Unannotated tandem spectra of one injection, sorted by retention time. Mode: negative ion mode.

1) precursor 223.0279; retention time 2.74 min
strong (>30%): 223.0280
medium (5-30%): 74.9893
weak (<5%): 92.9999 149.0083 206.9970

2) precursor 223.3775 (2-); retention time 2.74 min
strong (>30%): 74.9893 93.0000 149.0082 206.9963
medium (5-30%): 207.9984 241.0386

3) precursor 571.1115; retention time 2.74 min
strong (>30%): 56.0434 60.0012 108.9668 259.2022 282.2149 318.9028 508.4558

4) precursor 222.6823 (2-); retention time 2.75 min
strong (>30%): 74.9893 93.0000 149.0085 206.9966
medium (5-30%): 241.0382

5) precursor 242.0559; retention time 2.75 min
strong (>30%): 226.0258
medium (5-30%): 224.0284 225.0251
weak (<5%): 91.0207

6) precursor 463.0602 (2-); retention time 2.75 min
strong (>30%): 89.0414 373.0641
medium (5-30%): 90.0404 91.0383 281.0156 282.0166 283.0149 284.9923 341.0021 357.0313 371.0660 372.0664 447.0840
weak (<5%): 339.0025

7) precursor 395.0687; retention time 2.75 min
strong (>30%): 205.0210 247.0312
medium (5-30%): 113.8900 395.0694

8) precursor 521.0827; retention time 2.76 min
strong (>30%): 89.0413 340.9828 371.0660 431.0334 521.0828
medium (5-30%): 59.0124 266.9637 281.0163 282.9952 299.0269 339.0038 342.9626 398.9686 415.0025 445.0854 449.0426 461.1187 505.0532
weak (<5%): 357.0149

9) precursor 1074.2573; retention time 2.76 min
strong (>30%): 521.0814 522.0833
medium (5-30%): 89.0416 238.0807 340.9806

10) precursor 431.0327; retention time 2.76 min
strong (>30%): 282.9944 299.0268 398.9682
medium (5-30%): 60.9043 63.0505 63.0866 89.0414 97.9936 115.9201 127.8679 208.9762 241.1963 301.0073 340.9803 341.0738 431.0319

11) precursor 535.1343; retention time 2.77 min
strong (>30%): 89.0415 355.0348 445.0843
medium (5-30%): 50.9365 70.8799 115.8679 185.0347 194.2261 275.2927 320.9097 374.6623 460.9022 530.4048

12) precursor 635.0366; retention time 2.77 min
strong (>30%): 418.9606
medium (5-30%): 216.0735 490.9994
weak (<5%): 217.2590 509.0096

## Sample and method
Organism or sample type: Homo sapiens
Mass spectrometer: Thermo Scientific Q Exactive Orbitrap
Material: cerebrospinal fluid
Treatment: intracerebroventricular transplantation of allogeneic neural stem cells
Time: run-in start (before transplantation)
Method: lipidomics negative mode
Clinical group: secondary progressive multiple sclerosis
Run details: time group: START
Study: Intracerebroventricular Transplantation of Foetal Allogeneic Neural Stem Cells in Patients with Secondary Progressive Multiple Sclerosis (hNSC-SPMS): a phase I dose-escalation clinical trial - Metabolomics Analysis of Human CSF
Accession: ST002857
